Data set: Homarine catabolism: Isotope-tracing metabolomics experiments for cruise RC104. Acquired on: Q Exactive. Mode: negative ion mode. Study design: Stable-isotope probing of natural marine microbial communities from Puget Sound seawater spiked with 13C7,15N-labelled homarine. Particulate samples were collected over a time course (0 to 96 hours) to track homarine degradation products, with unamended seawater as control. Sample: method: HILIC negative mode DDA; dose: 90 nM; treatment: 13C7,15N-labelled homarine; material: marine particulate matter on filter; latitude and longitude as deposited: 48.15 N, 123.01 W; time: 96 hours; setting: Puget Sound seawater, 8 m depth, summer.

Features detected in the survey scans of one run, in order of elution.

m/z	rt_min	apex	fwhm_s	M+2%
195.0655	2.31	2.8e4	16	-
340.2240	2.31	1.8e4	9	-
236.1244	2.31	1.6e4	9	-
96.9835	2.31	1.6e4	47	-
139.0059	2.33	8.7e4	10	-
165.0911	2.33	6.1e4	7	-
123.0439	2.33	2.9e4	54	-
180.0518	2.33	2.8e4	8	-
61.0256	2.33	1.9e4	19	-
371.2295	2.33	1.9e4	13	-
149.0961	2.35	1.1e5	5	-
225.1603	2.35	8.7e4	11	-
625.2528	2.35	6.2e4	10	-
214.1439	2.35	4.5e4	5	-
216.0808	2.35	4.5e4	7	-
363.1293	2.35	3.9e4	7	-
187.0604	2.35	3.8e4	10	-
309.1341	2.35	3.7e4	8	-
191.0918	2.35	3.6e4	5	-
93.0176	2.35	3.3e4	15	-
107.0489	2.35	3.0e4	24	-
187.0175	2.35	2.6e4	8	-
327.1348	2.35	2.4e4	10	-
225.0761	2.35	2.4e4	13	-
315.1349	2.35	2.4e4	7	-
205.0863	2.35	2.2e4	15	-
238.1274	2.35	2.0e4	24	-
83.0125	2.35	1.8e4	24	-
211.0970	2.38	1.1e5	7	-
316.1252	2.38	1.1e5	7	-
239.1283	2.38	1.1e5	5	-
293.1505	2.38	1.1e5	5	-
143.0702	2.38	1.0e5	7	-
185.0810	2.38	1.0e5	7	-
381.1916	2.38	1.0e5	10	-
311.1498	2.38	1.0e5	16	-
341.1965	2.38	9.9e4	7	-
61.1149	2.38	9.8e4	9	-
351.1293	2.38	9.4e4	5	-
339.1808	2.38	8.6e4	5	-
235.1083	2.38	8.4e4	7	-
111.0802	2.38	7.9e4	5	-
109.0646	2.38	7.6e4	5	-
355.1758	2.38	7.6e4	5	-
183.0653	2.38	7.4e4	8	-
199.0605	2.38	7.3e4	7	-
171.0651	2.38	7.1e4	5	-
397.1863	2.38	7.0e4	8	-
127.0388	2.38	6.9e4	5	-
245.1027	2.38	6.6e4	10	-
227.1395	2.38	6.1e4	8	-
199.0969	2.38	5.7e4	7	-
217.1074	2.38	5.6e4	4	-
151.0390	2.38	5.6e4	8	-
74.9894	2.38	5.5e4	15	-
213.1126	2.38	5.5e4	7	-
511.1482	2.38	5.4e4	5	-
413.1811	2.38	5.1e4	8	-
353.1603	2.38	5.1e4	7	-
83.0489	2.38	4.7e4	7	-
139.0389	2.38	4.4e4	10	-
121.0646	2.38	4.3e4	7	-
357.2139	2.38	4.2e4	7	-
223.0968	2.38	4.2e4	7	-
127.0752	2.38	4.1e4	7	-
187.0967	2.38	4.0e4	7	-
186.1127	2.38	3.9e4	7	-
173.0809	2.38	3.8e4	8	-
222.0727	2.38	3.6e4	5	-
357.1917	2.38	3.5e4	8	-
241.1076	2.38	3.3e4	10	-
201.0760	2.38	3.1e4	7	-
321.1187	2.38	2.7e4	12	-
201.1124	2.38	2.7e4	11	-
655.2262	2.38	2.7e4	7	-
291.1083	2.38	2.6e4	5	-
165.0547	2.38	2.4e4	24	-
411.1654	2.38	2.3e4	7	-
259.0820	2.38	2.3e4	9	-
269.1028	2.38	2.3e4	15	-
257.1029	2.38	2.0e4	9	-
141.0909	2.38	2.0e4	10	-
286.1770	2.38	2.0e4	13	-
639.2325	2.38	2.0e4	12	-
126.9038	2.38	1.8e4	30	-
173.0453	2.38	1.7e4	15	-
273.0649	2.38	1.6e4	5	-
364.1875	2.38	1.6e4	15	-
125.0959	2.38	1.5e4	7	-
235.1334	2.38	1.3e4	19	-
327.1446	2.40	1.0e5	5	-
141.0545	2.40	9.3e4	7	-
315.1810	2.40	8.5e4	5	-
265.1291	2.40	8.2e4	5	-
313.1654	2.40	7.9e4	7	-
159.1016	2.40	6.8e4	5	-
533.2598	2.40	6.7e4	5	-
201.0673	2.40	6.7e4	7	-
207.1018	2.40	5.6e4	4	-
179.0704	2.40	5.6e4	7	-
399.2021	2.40	5.5e4	7	-
455.1225	2.40	5.5e4	4	-
135.0804	2.40	5.0e4	5	-
409.1712	2.40	5.0e4	7	-
255.1234	2.40	4.9e4	7	-
245.0662	2.40	2.8e4	27	-
97.0645	2.40	2.4e4	14	-
265.1191	2.40	1.7e4	5	-
203.0919	2.40	1.5e4	11	-
216.1071	2.40	1.4e4	8	-
132.8666	2.40	1.4e4	46	-
119.0488	2.40	1.3e4	16	-
121.0507	2.42	8.3e4	27	-
209.0447	2.42	4.4e4	12	-
108.0191	2.42	3.1e4	15	-
215.0992	2.42	2.7e4	11	-
203.0554	2.42	2.3e4	8	-
275.0746	2.42	1.7e4	15	-
164.8990	2.42	1.5e4	36	-
61.0204	2.42	1.4e4	12	-
118.0398	2.44	8.9e4	5	-
133.0507	2.44	8.6e4	37	-
148.0505	2.44	7.5e4	53	-
157.0510	2.44	5.9e4	5	-
186.0776	2.44	4.8e4	10	-
108.0554	2.44	4.8e4	53	-
172.0619	2.44	3.9e4	9	-
61.0361	2.44	3.8e4	22	-
189.0771	2.44	3.3e4	9	-
198.0779	2.44	3.1e4	14	-
178.0263	2.44	2.7e4	5	-
116.0241	2.44	2.5e4	4	-
135.0552	2.44	2.4e4	20	-
156.0556	2.44	2.2e4	4	-
158.0461	2.44	1.9e4	9	-
216.0883	2.44	1.9e4	30	-
146.0349	2.44	1.8e4	38	-
120.0191	2.44	1.6e4	8	-
231.1345	2.44	1.6e4	15	-
74.9925	2.47	8.5e4	34	-
393.1763	2.47	5.3e4	10	-
107.9328	2.47	1.7e4	33	-
294.1790	2.47	1.6e4	29	-
98.9544	2.49	9.3e4	23	-
61.0009	2.49	9.2e4	6	-
94.0285	2.49	3.5e4	31	-
90.9700	2.51	6.3e4	40	-
63.9913	2.51	1.6e4	11	-
61.1150	2.54	9.9e4	9	-
122.0347	2.54	5.8e4	55	-
212.8743	2.54	4.9e4	35	-
211.2787	2.54	4.6e4	28	-
143.9145	2.54	4.0e4	31	-
133.0396	2.54	1.9e4	27	-
222.9142	2.54	1.4e4	11	-
107.9219	2.56	4.1e4	12	-
113.0344	2.56	1.9e4	19	-
61.0008	2.58	1.1e5	10	-
109.0093	2.58	2.5e4	23	-
294.9031	2.58	2.0e4	23	-
114.9328	2.60	6.5e4	29	-
134.8934	2.60	5.0e4	35	-
118.9256	2.60	3.6e4	36	-
140.9644	2.60	3.2e4	69	-
115.9194	2.60	2.3e4	20	-
178.9020	2.60	2.2e4	39	-
136.8905	2.60	1.8e4	27	-
195.9051	2.62	2.2e4	16	-
134.0460	2.62	1.6e4	29	-
128.0341	2.62	1.4e4	29	-
194.9050	2.64	1.1e5	29	-
130.0398	2.64	8.2e4	11	-
131.0351	2.64	7.9e4	14	-
99.9245	2.64	6.7e4	33	-
61.0167	2.64	6.0e4	10	-
147.0665	2.64	5.1e4	48	-
90.0083	2.64	2.4e4	8	-
121.0282	2.67	9.1e4	22	-
136.0504	2.67	9.0e4	53	-
134.0347	2.67	8.9e4	14	-
150.0662	2.67	8.9e4	18	-
124.0504	2.67	8.0e4	12	-
110.0347	2.67	7.6e4	12	-
171.0667	2.67	7.1e4	14	-
107.0238	2.67	7.0e4	14	-
163.0615	2.67	6.3e4	14	-
159.0666	2.67	5.9e4	12	-
186.0776	2.67	4.8e4	14	-
162.0662	2.67	4.5e4	7	-
175.0616	2.67	3.8e4	16	-
144.0556	2.67	3.8e4	19	-
121.0395	2.67	3.7e4	38	-
149.0458	2.67	3.5e4	15	-
189.0773	2.67	2.6e4	16	-
152.0455	2.67	2.0e4	51	-
123.0187	2.67	2.0e4	40	-
98.9655	2.67	1.8e4	31	-
225.0886	2.67	1.8e4	21	-
138.0298	2.67	1.8e4	51	-
132.0191	2.67	1.6e4	116	-
184.0620	2.67	1.6e4	8	-
174.0663	2.67	1.6e4	30	-
122.0711	2.67	1.6e4	13	-
135.0300	2.67	1.5e4	7	-
96.0554	2.69	4.6e4	27	-
127.0501	2.69	2.1e4	35	-
111.0075	2.69	1.4e4	22	-
188.9385	2.72	5.7e4	74	-
138.9093	2.72	3.1e4	29	-
246.9293	2.72	1.7e4	45	-
133.0858	2.72	1.7e4	32	-
156.9954	2.72	1.5e4	23	-
117.0908	2.72	1.4e4	11	-
76.9900	2.74	2.1e4	43	-
158.9335	2.74	1.9e4	41	-
130.0398	2.76	8.2e4	36	-
61.0167	2.76	5.0e4	8	-
173.0823	2.76	3.2e4	40	-
135.0664	2.76	2.9e4	40	-
110.0428	2.76	1.9e4	40	-
162.9019	2.76	1.8e4	39	-
101.0343	2.76	1.4e4	57	-
212.0185	2.78	2.4e4	10	-
297.1525	2.78	1.4e4	15	-
121.0282	2.81	9.9e4	36	-
112.0391	2.81	1.4e4	57	-
302.0252	2.83	2.4e4	24	-
188.0920	2.83	2.3e4	41	-
94.9125	2.83	1.5e4	12	-
65.0132	2.85	1.0e5	28	-
95.0237	2.85	5.6e4	43	-
98.0234	2.85	5.1e4	14	-
108.0190	2.85	4.2e4	13	-
66.0084	2.85	4.1e4	6	-
165.0771	2.85	2.8e4	16	-
119.0238	2.85	2.0e4	48	-
200.0933	2.85	1.8e4	36	-
139.0501	2.85	1.7e4	29	-
69.0081	2.85	1.5e4	23	-
164.0819	2.85	1.5e4	36	-
160.0142	2.85	1.4e4	23	-
61.0167	2.88	5.8e4	7	-
118.9408	2.88	4.7e4	81	-
143.0338	2.88	3.0e4	24	-
88.0390	2.90	4.1e4	154	-
185.0446	2.90	1.5e4	53	-
190.8936	2.90	1.3e4	16	-
177.0773	2.92	2.9e4	28	-
161.0823	2.92	2.1e4	44	-
135.0293	2.92	1.7e4	41	-
116.0241	2.92	1.7e4	37	-
164.0455	2.92	1.7e4	50	-
281.2482	2.92	1.5e4	49	-
241.0827	2.92	1.4e4	23	-
61.0169	2.94	6.6e4	6	-
171.0667	2.94	5.9e4	13	-
134.0712	2.94	4.1e4	9	-
76.9867	2.94	3.8e4	9	-
212.2364	2.94	2.1e4	26	-
162.0775	2.94	2.0e4	33	-
61.0361	2.96	4.5e4	9	-
190.0725	2.98	2.1e4	12	-
135.0551	2.98	1.8e4	42	-
173.0458	2.98	1.7e4	17	-
84.0441	2.98	1.5e4	31	-
120.0191	2.98	1.5e4	32	-
124.9901	3.00	8.5e4	31	-
131.0351	3.00	6.1e4	12	-
212.0169	3.00	4.0e4	17	-
117.0544	3.00	2.1e4	64	-
133.0589	3.00	2.1e4	31	-
337.3303	3.00	1.3e4	16	-
162.9590	3.02	7.4e4	49	-
157.0510	3.02	3.7e4	7	-
180.9571	3.02	3.1e4	55	-
236.1243	3.02	1.4e4	17	-
474.2853	3.02	1.4e4	76	-
90.0084	3.05	2.3e4	37	-
61.1149	3.09	1.0e5	9	-
212.8741	3.09	5.1e4	10	-
211.2788	3.09	4.9e4	8	-
157.0509	3.09	4.0e4	6	-
107.0367	3.09	1.8e4	46	-
129.0181	3.09	1.6e4	41	-
61.0010	3.12	8.9e4	6	-
89.0230	3.12	4.6e4	44	-
145.0508	3.14	1.0e5	15	-
212.0169	3.14	3.5e4	64	-
159.0665	3.16	3.0e4	12	-
76.9867	3.18	3.4e4	9	-
74.0234	3.18	2.3e4	91	-
84.0271	3.18	1.9e4	31	-
140.0454	3.18	1.6e4	21	-
69.0081	3.18	1.5e4	8	-
91.0207	3.20	5.1e4	7	-
302.0255	3.20	3.0e4	13	-
98.0347	3.23	2.0e4	54	-
161.0458	3.23	1.6e4	16	-
127.0024	3.25	1.6e4	33	-
228.9314	3.29	4.7e4	105	-
111.0074	3.29	2.6e4	37	-
160.9532	3.29	1.5e4	81	-
212.0258	3.29	1.5e4	21	-
161.0081	3.31	2.8e4	28	-
117.0180	3.34	1.9e4	31	-
61.1149	3.35	6.9e4	9	-
126.9037	3.38	4.4e4	30	-
157.0509	3.38	2.7e4	12	-
108.0554	3.38	2.7e4	12	-
66.0084	3.38	1.7e4	9	-
157.0107	3.40	1.4e4	20	-
145.0508	3.42	9.1e4	8	-
71.0125	3.42	2.9e4	34	-
61.0168	3.44	6.9e4	8	-
201.1237	3.44	5.8e4	33	-
133.0494	3.44	5.1e4	21	-
98.9655	3.44	2.0e4	61	-
80.0104	3.47	5.1e4	290	-
236.1243	3.47	1.6e4	40	-
83.0489	3.47	1.4e4	10	-
133.9905	3.49	8.7e4	22	-
172.9569	3.49	3.8e4	122	-
202.0750	3.49	3.0e4	20	-
61.0185	3.49	2.8e4	8	-
61.1146	3.54	6.1e4	9	-
61.0256	3.54	1.8e4	88	-
156.0556	3.54	1.5e4	28	-
160.9483	3.55	1.9e4	69	-
61.1152	3.58	6.4e4	4	-
82.0478	3.58	2.2e4	30	-
213.1125	3.60	4.0e4	28	-
168.9984	3.60	3.6e4	25	-
212.0189	3.60	1.6e4	12	-
164.0342	3.60	1.5e4	109	-
145.0508	3.62	8.0e4	10	-
61.1148	3.62	7.1e4	8	-
162.0775	3.62	1.5e4	18	-
212.1229	3.62	1.3e4	27	-
74.9925	3.64	6.1e4	98	-
131.0351	3.66	6.8e4	9	-
133.0508	3.66	6.7e4	8	-
61.0168	3.66	6.6e4	5	-
157.0509	3.66	5.5e4	8	-
171.0665	3.66	5.2e4	7	-
147.0665	3.66	4.7e4	13	-
159.0665	3.66	4.0e4	10	-
144.0556	3.66	3.6e4	12	-
234.0694	3.66	3.3e4	26	-
173.0822	3.66	2.2e4	8	-
201.0673	3.66	2.2e4	35	-
160.0505	3.66	1.9e4	25	-
127.0500	3.66	1.7e4	16	-
107.0367	3.66	1.3e4	8	-
99.0438	3.68	1.4e4	41	-
211.2781	3.73	4.0e4	9	-
158.9553	3.73	1.7e4	62	-
61.1149	3.75	7.6e4	8	-
215.0552	3.75	4.0e4	31	-
125.8990	3.75	2.0e4	12	-
212.0251	3.75	1.6e4	111	-
244.9053	3.75	1.4e4	31	-
61.0045	3.75	1.4e4	8	-
202.0753	3.77	2.9e4	8	-
231.1344	3.77	2.6e4	61	-
138.9403	3.77	1.5e4	10	-
186.1127	3.79	3.4e4	30	-
178.0170	3.79	1.6e4	25	-
246.9293	3.79	1.6e4	76	-
61.0003	3.82	1.1e5	5	-
211.2793	3.82	4.0e4	14	-
136.9902	3.82	3.7e4	18	-
171.0666	3.82	1.9e4	10	-
162.9590	3.84	5.2e4	117	-
113.0343	3.84	1.5e4	13	-
131.0701	3.86	1.4e4	12	-
61.0359	3.88	3.7e4	14	-
141.0002	3.90	7.9e4	84	-
171.0666	3.90	3.3e4	9	-
156.0556	3.90	1.8e4	10	-
119.0238	3.90	1.5e4	8	-
96.9835	3.92	2.3e4	107	-
145.0131	3.92	1.4e4	19	-
66.0084	3.94	1.9e4	27	-
134.0460	3.96	3.5e4	33	-
160.9532	3.96	1.5e4	31	-
61.0166	3.98	9.1e4	11	-
211.9115	3.98	3.7e4	15	-
78.9175	3.98	3.5e4	27	-
105.9346	3.98	3.0e4	28	-
112.0391	3.98	1.5e4	47	-
111.0186	4.01	6.9e4	21	-
109.0645	4.03	1.7e4	31	-
111.0438	4.03	1.4e4	70	-
65.0132	4.05	6.5e4	10	-
187.1079	4.05	4.4e4	31	-
69.0081	4.05	1.6e4	13	-
61.1150	4.07	9.0e4	18	-
212.8741	4.07	4.8e4	51	-
170.9958	4.07	1.5e4	14	-
159.0286	4.09	2.3e4	9	-
